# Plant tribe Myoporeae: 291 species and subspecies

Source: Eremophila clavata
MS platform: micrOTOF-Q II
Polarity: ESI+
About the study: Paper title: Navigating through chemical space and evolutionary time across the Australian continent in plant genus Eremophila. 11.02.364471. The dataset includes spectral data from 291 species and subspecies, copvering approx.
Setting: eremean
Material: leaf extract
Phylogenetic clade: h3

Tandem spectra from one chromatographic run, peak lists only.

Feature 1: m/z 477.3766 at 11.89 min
109.1001 [148]
119.0848 [56]
133.0985 [54]
161.1350 [152]
163.1437 [79]
175.1517 [58]
193.1332 [51]
203.1790 [1000]
204.1840 [172]
221.1880 [563]
222.1991 [142]
239.2011 [68]

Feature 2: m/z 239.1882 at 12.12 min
65.0422 [82]
67.0551 [161]
69.0703 [210]
73.0599 [64]
79.0533 [143]
81.0679 [314]
83.0829 [84]
91.0579 [77]
93.0703 [151]
95.0856 [548]
96.0881 [59]
105.0690 [322]
106.0813 [59]
107.0860 [344]
109.0696 [71]
109.1010 [1000]
110.0732 [60]
110.1023 [102]
111.1143 [69]
119.0867 [282]
121.1027 [256]
123.1180 [231]
125.0944 [76]
131.0829 [84]
133.1011 [113]
135.1152 [161]
145.1011 [79]
147.1151 [281]
149.1327 [113]
159.1165 [126]
160.1339 [65]
161.1277 [149]
165.1241 [65]
174.1287 [65]
203.1796 [76]
219.1738 [67]

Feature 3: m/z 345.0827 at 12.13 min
238.8254 [282]
284.0741 [232]
329.0656 [1000]
330.0704 [577]
331.0741 [255]

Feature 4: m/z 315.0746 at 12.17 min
272.0739 [171]
273.0599 [94]
274.1065 [48]
300.0614 [1000]
301.0684 [235]

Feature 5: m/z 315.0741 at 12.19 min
93.0679 [37]
272.0638 [118]
300.0627 [1000]
301.0658 [220]

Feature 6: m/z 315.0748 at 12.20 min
272.0729 [129]
300.0644 [1000]
301.0669 [180]
302.0659 [40]

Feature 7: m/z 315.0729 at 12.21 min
272.0773 [116]
300.0632 [1000]
300.1790 [65]
301.0675 [201]

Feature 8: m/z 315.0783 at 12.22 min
209.1611 [52]
272.0735 [64]
300.0634 [1000]
301.0685 [136]

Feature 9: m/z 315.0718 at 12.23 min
272.0705 [163]
300.0668 [1000]
301.0607 [205]
302.0777 [93]

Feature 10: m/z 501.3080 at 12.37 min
109.1003 [77]
119.0867 [136]
121.0985 [148]
135.1174 [306]
145.1016 [153]
147.1161 [120]
149.1310 [140]
153.0939 [92]
161.1334 [92]
173.1323 [209]
175.1508 [84]
185.1313 [81]
187.1482 [1000]
188.1633 [145]
201.1620 [355]
209.1496 [95]
213.1608 [112]
221.1444 [85]
232.1407 [80]
235.1700 [102]
241.2003 [79]
293.1706 [95]
339.2285 [79]
391.2933 [79]
395.2910 [218]
396.2737 [79]
409.3122 [201]
410.3102 [112]
419.2962 [162]
420.3142 [106]
437.3055 [325]
438.3007 [185]
441.2903 [88]
455.3148 [512]
456.3176 [219]
465.3030 [180]

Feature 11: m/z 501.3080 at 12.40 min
95.0866 [92]
107.0862 [101]
119.0869 [101]
121.1014 [106]
133.1028 [82]
135.1183 [336]
145.1008 [211]
149.1352 [156]
159.1212 [90]
161.1316 [118]
173.1352 [251]
175.1479 [127]
181.1207 [134]
187.1475 [1000]
188.1529 [166]
189.1636 [253]
201.1658 [405]
219.1377 [92]
227.1780 [129]
229.1910 [95]
233.1474 [108]
263.1591 [91]
293.1725 [120]
377.2764 [117]
391.3033 [100]
395.2926 [230]
409.3076 [298]
410.3126 [88]
419.2972 [200]
437.3079 [510]
438.3101 [185]
439.3111 [92]
455.3147 [565]
456.3157 [272]
465.2921 [102]
483.3082 [120]

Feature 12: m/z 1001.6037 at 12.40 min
163.1492 [35]
219.1347 [58]
267.1575 [33]
283.1839 [37]
395.3543 [30]
437.3088 [113]
438.2925 [33]
438.3476 [37]
439.3308 [47]
455.3168 [969]
455.5122 [30]
456.3176 [324]
457.3319 [203]
457.4369 [64]
458.3268 [89]
465.2995 [93]
483.3124 [625]
484.3231 [243]
484.4492 [35]
485.3326 [35]
501.3174 [1000]
502.3221 [458]
502.4032 [120]
503.3201 [49]
503.3692 [48]
955.7289 [34]
1001.6031 [34]

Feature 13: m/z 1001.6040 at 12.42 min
187.1462 [52]
437.3031 [122]
438.3091 [44]
442.2889 [30]
455.3176 [1000]
455.4713 [35]
456.3127 [291]
457.3207 [184]
458.3300 [39]
459.3449 [34]
465.2904 [52]
483.3118 [847]
484.3142 [200]
484.4031 [59]
485.3072 [42]
485.3865 [51]
501.3221 [853]
501.5042 [41]
502.3250 [332]
503.3323 [69]

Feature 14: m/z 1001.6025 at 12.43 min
163.1525 [50]
187.1508 [53]
412.3689 [47]
437.3091 [86]
438.3272 [36]
455.3175 [1000]
456.3236 [282]
457.3276 [216]
458.3316 [81]
465.2870 [61]
483.3076 [885]
484.3124 [299]
485.3061 [38]
501.3200 [850]
502.3192 [328]
503.3345 [82]

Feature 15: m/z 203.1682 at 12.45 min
67.0535 [196]
69.0687 [236]
70.0691 [60]
79.0544 [243]
81.0691 [204]
83.0854 [117]
91.0551 [240]
93.0700 [249]
95.0859 [386]
96.0990 [62]
103.0521 [87]
105.0697 [913]
106.0797 [110]
107.0846 [397]
109.1013 [223]
117.0697 [76]
118.0734 [58]
119.0851 [1000]
120.0921 [127]
121.1027 [356]
129.0691 [60]
131.0827 [155]
133.1034 [629]
134.1013 [71]
135.1142 [197]
145.1007 [353]
146.1062 [55]
147.1175 [466]
148.1167 [77]
159.1190 [111]
161.1289 [170]
162.1341 [68]
173.1358 [122]
175.1455 [64]

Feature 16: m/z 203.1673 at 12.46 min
55.0639 [66]
65.0523 [63]
67.0533 [149]
69.0682 [238]
77.0390 [58]
79.0519 [213]
81.0691 [234]
81.0973 [56]
83.0865 [120]
91.0543 [376]
92.0687 [56]
93.0710 [270]
95.0851 [291]
103.0530 [78]
105.0698 [924]
106.0713 [106]
107.0866 [382]
109.0995 [323]
115.0569 [63]
117.0712 [147]
118.0791 [54]
119.0848 [1000]
120.0966 [58]
121.1021 [227]
133.1018 [806]
134.1078 [102]
135.1162 [203]
145.0987 [286]
146.1083 [54]
147.1192 [493]
148.1167 [118]
159.1168 [199]
160.1243 [102]
161.1329 [189]
173.1272 [65]
173.1629 [70]

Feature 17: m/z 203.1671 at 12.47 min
67.0561 [88]
69.0699 [215]
79.0540 [148]
81.0704 [123]
83.0883 [167]
84.0876 [100]
91.0536 [249]
93.0697 [227]
95.0847 [221]
105.0696 [829]
106.0732 [71]
107.0849 [553]
109.0990 [143]
117.0696 [72]
119.0849 [1000]
120.0924 [46]
121.1002 [245]
122.1073 [69]
123.1168 [83]
131.0837 [152]
133.1027 [457]
134.1025 [98]
135.1176 [154]
143.0831 [48]
145.1035 [229]
147.1187 [471]
148.1258 [85]
159.1106 [77]
160.1215 [105]
161.1312 [283]
162.1387 [49]
173.1318 [136]
174.1436 [61]
175.1461 [73]
188.1533 [84]

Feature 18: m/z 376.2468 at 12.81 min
209.1270 [705]
218.1209 [255]
292.2064 [450]
293.1897 [398]
302.1837 [1000]
358.2460 [382]

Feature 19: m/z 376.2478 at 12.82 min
107.0599 [98]
209.1252 [420]
210.1329 [168]
218.1250 [171]
274.1917 [98]
275.1656 [174]
292.1985 [401]
293.1846 [449]
293.2423 [144]
294.2009 [111]
302.1846 [1000]
303.1909 [236]
328.7407 [76]
337.1240 [78]
358.2470 [317]

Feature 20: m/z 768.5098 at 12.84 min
376.2581 [1000]
376.3555 [52]
377.2626 [205]
378.2653 [38]
393.2877 [686]
394.2803 [187]
395.2697 [66]

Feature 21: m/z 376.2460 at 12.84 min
57.0703 [47]
125.0827 [40]
126.0546 [97]
208.1429 [85]
209.1274 [322]
210.1241 [55]
218.1316 [88]
219.1220 [78]
275.1845 [155]
292.2047 [673]
293.1898 [668]
293.2737 [82]
294.1920 [160]
295.1818 [42]
302.1888 [1000]
303.1877 [209]
343.3755 [39]
358.2486 [190]
359.2578 [45]
359.4424 [39]

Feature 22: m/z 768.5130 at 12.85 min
376.2588 [1000]
377.2662 [154]
393.2841 [698]
394.2896 [218]

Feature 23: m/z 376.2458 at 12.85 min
208.1452 [60]
209.1286 [404]
210.1304 [91]
218.1246 [144]
219.1162 [52]
275.1712 [115]
275.2141 [43]
292.2016 [649]
293.1867 [649]
294.1896 [138]
302.1843 [1000]
303.1924 [148]
343.2429 [52]
358.2511 [174]
359.2424 [73]

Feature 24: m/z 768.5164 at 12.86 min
376.2585 [1000]
377.2628 [224]
393.2855 [707]
394.2839 [213]
395.2938 [47]

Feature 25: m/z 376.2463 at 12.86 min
126.0564 [52]
208.1425 [78]
209.1285 [343]
210.1057 [53]
210.1352 [69]
218.1266 [72]
219.1209 [62]
275.1742 [121]
292.1986 [821]
292.3192 [45]
293.1872 [763]
294.1881 [114]
302.1862 [1000]
303.1883 [113]
358.2399 [184]
359.2488 [42]

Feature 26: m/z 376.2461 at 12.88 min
208.1446 [69]
209.1283 [460]
210.1264 [87]
218.1302 [68]
219.1083 [62]
275.1725 [160]
292.2011 [709]
293.1882 [662]
294.1873 [140]
302.1837 [1000]
303.1855 [215]
358.2456 [207]
359.2468 [54]

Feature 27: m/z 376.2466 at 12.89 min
208.1448 [39]
209.1265 [351]
210.1264 [42]
218.1281 [98]
275.1752 [177]
292.2032 [607]
293.1887 [601]
294.1883 [150]
302.1858 [1000]
303.1885 [220]
358.2473 [213]
359.2551 [109]

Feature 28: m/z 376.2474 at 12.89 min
125.0670 [64]
209.1302 [489]
210.1293 [87]
218.1289 [115]
275.1783 [163]
292.2024 [849]
293.1886 [970]
293.2981 [50]
294.1900 [88]
302.1852 [1000]
302.2904 [74]
303.1866 [176]
358.2523 [147]
359.2521 [55]

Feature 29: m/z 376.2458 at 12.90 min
208.1436 [55]
209.1319 [324]
210.1327 [41]
218.1288 [105]
219.1026 [68]
275.1755 [147]
292.2007 [806]
293.1864 [733]
294.1922 [65]
302.1847 [1000]
303.1879 [197]
358.2479 [151]
359.2493 [45]

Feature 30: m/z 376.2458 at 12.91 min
57.0686 [49]
84.0790 [48]
125.0760 [46]
126.0583 [59]
208.1436 [53]
209.1270 [506]
210.1396 [67]
218.1269 [114]
219.1257 [45]
275.1681 [170]
292.2023 [572]
293.1872 [790]
294.1904 [131]
302.1851 [1000]
303.1881 [190]
358.2477 [285]
359.2716 [64]

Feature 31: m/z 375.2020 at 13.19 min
83.0451 [345]
95.0483 [1000]
201.1249 [323]
209.1212 [279]
275.1730 [319]
276.1846 [226]
287.2371 [252]
292.2017 [354]
293.1876 [434]
297.1961 [257]
302.1924 [518]
316.1930 [234]

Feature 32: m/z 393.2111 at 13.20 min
95.0502 [51]
133.0941 [50]
173.1441 [49]
175.1466 [44]
191.1435 [84]
193.1514 [62]
201.1266 [108]
219.1365 [77]
255.1667 [50]
297.1590 [60]
376.2604 [1000]
377.2624 [256]

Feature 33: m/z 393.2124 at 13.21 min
81.0792 [43]
95.0535 [112]
123.0480 [62]
133.0992 [148]
147.0805 [44]
163.1293 [41]
173.1296 [44]
175.1493 [120]
191.1437 [239]
192.1580 [49]
201.1272 [281]
219.1418 [160]
220.1435 [52]
231.1560 [46]
237.1443 [53]
251.1690 [81]
297.1773 [163]
315.1931 [44]
376.2592 [1000]
377.2672 [262]
378.2624 [55]

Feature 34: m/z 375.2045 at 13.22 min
67.0540 [247]
83.0494 [474]
95.0493 [1000]
113.0929 [100]
119.0862 [84]
121.0594 [94]
123.1157 [88]
133.1004 [98]
135.0789 [56]
136.0902 [62]
149.0988 [61]
161.0945 [98]
173.1389 [94]
175.1494 [67]
187.0823 [59]
191.1461 [89]
192.1523 [97]
193.1620 [78]
194.1602 [75]
199.1073 [93]
201.1289 [496]
202.1326 [150]
203.1331 [85]
206.1171 [79]
209.1259 [108]
219.1297 [105]
252.1958 [67]
269.1879 [80]
269.3076 [78]
270.1948 [145]
292.1800 [70]
293.1965 [75]
297.1771 [216]
302.1874 [210]
315.1948 [219]
316.2011 [78]

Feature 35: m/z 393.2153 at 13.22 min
57.9244 [47]
67.0553 [106]
68.0634 [66]
95.0514 [249]
119.0520 [47]
119.0871 [148]
123.0811 [52]
123.1181 [48]
133.1025 [159]
134.0991 [55]
141.0504 [76]
163.1448 [81]
166.0918 [46]
170.1240 [53]
175.1479 [176]
191.1452 [368]
192.1443 [129]
193.1555 [46]
201.1287 [339]
202.1279 [49]
209.1610 [70]
219.1355 [340]
220.1478 [92]
237.1477 [128]
251.1754 [72]
255.1620 [151]
263.1618 [63]
297.1707 [277]
298.1687 [68]
298.2031 [86]
315.1953 [46]
376.2592 [1000]
376.3709 [99]
377.2667 [302]

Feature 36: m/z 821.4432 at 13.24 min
113.0963 [237]
119.0846 [33]
175.1458 [76]
175.1866 [45]
191.1393 [51]
193.1533 [38]
201.1242 [91]
202.1278 [41]
203.1344 [63]
205.1628 [45]
219.1443 [62]
231.1341 [102]
237.1445 [52]
255.1570 [64]
269.1975 [36]
281.2080 [42]
287.2043 [63]
297.1720 [504]
298.1805 [79]
305.2100 [47]
309.1668 [200]
310.1836 [45]
315.1919 [254]
316.1896 [62]
323.1822 [73]
333.2094 [125]
334.2043 [37]
357.2047 [158]
358.2086 [54]
375.2149 [1000]
376.2184 [258]
377.2385 [51]
393.2290 [395]
393.4010 [36]
394.2342 [81]
411.2524 [61]

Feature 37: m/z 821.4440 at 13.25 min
113.0948 [203]
114.0981 [40]
119.0894 [33]
141.0607 [33]
175.1473 [76]
176.1518 [30]
187.1536 [33]
191.1421 [30]
199.1452 [37]
201.1289 [69]
202.1231 [46]
203.1411 [40]
205.1644 [45]
219.1387 [58]
231.1364 [133]
237.1417 [83]
247.1360 [40]
281.1765 [88]
287.1970 [63]
297.1721 [487]
298.1629 [60]
305.2060 [33]
309.1663 [157]
310.1721 [34]
315.1838 [211]
316.1932 [67]
323.1949 [33]
333.2064 [152]
334.2149 [74]
357.2023 [257]
358.2049 [62]
375.2144 [1000]
376.2221 [245]
393.2271 [458]
394.2298 [91]
411.2234 [90]

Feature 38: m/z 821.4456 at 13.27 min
113.0965 [117]
113.1272 [41]
114.0965 [43]
175.1447 [77]
193.1034 [36]
201.1279 [152]
203.1362 [41]
205.1559 [85]
219.1525 [47]
237.1476 [60]
251.1630 [32]
255.1543 [71]
274.2140 [35]
279.1711 [39]
297.1730 [413]
298.1764 [118]
305.2008 [30]
309.1666 [219]
310.1750 [31]
315.1938 [274]
316.2007 [31]
323.2145 [58]
325.1711 [67]
333.2144 [168]
334.2114 [48]
357.2061 [226]
358.2059 [57]
375.2168 [1000]
376.2184 [281]
377.2643 [52]
393.2256 [379]
394.2281 [89]
411.2349 [132]

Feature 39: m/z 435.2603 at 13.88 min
69.0687 [156]
81.0680 [83]
83.0863 [161]
95.0835 [109]
97.1021 [187]
107.0896 [96]
111.1152 [168]
119.0837 [87]
121.0989 [80]
123.0963 [74]
133.0972 [51]
137.0953 [59]
137.1286 [57]
139.1087 [70]
147.0425 [1000]
148.0514 [116]
151.1396 [80]
161.1401 [83]
163.1503 [58]
165.0550 [453]
165.1252 [104]
166.0594 [120]
179.1419 [85]
217.1995 [143]
218.1924 [91]
235.2053 [155]
236.2142 [94]
253.2157 [151]

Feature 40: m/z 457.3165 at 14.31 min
95.0871 [172]
107.0812 [111]
109.1002 [164]
121.1020 [218]
133.1031 [89]
149.1347 [120]
153.0924 [174]
161.1280 [148]
163.1460 [181]
167.1060 [240]
175.1471 [197]
177.1684 [163]
181.1252 [148]
187.1476 [1000]
188.1486 [201]
189.1642 [801]
190.1714 [120]
191.1727 [113]
193.1231 [83]
201.1619 [449]
203.1840 [133]
205.1630 [101]
209.1539 [125]
219.1768 [102]
221.1585 [123]
223.1680 [195]
233.1538 [120]
235.1733 [175]
237.1921 [98]
261.1871 [108]
375.3063 [131]
393.3202 [331]
394.3230 [118]
397.3133 [91]
411.3236 [634]
412.3289 [250]
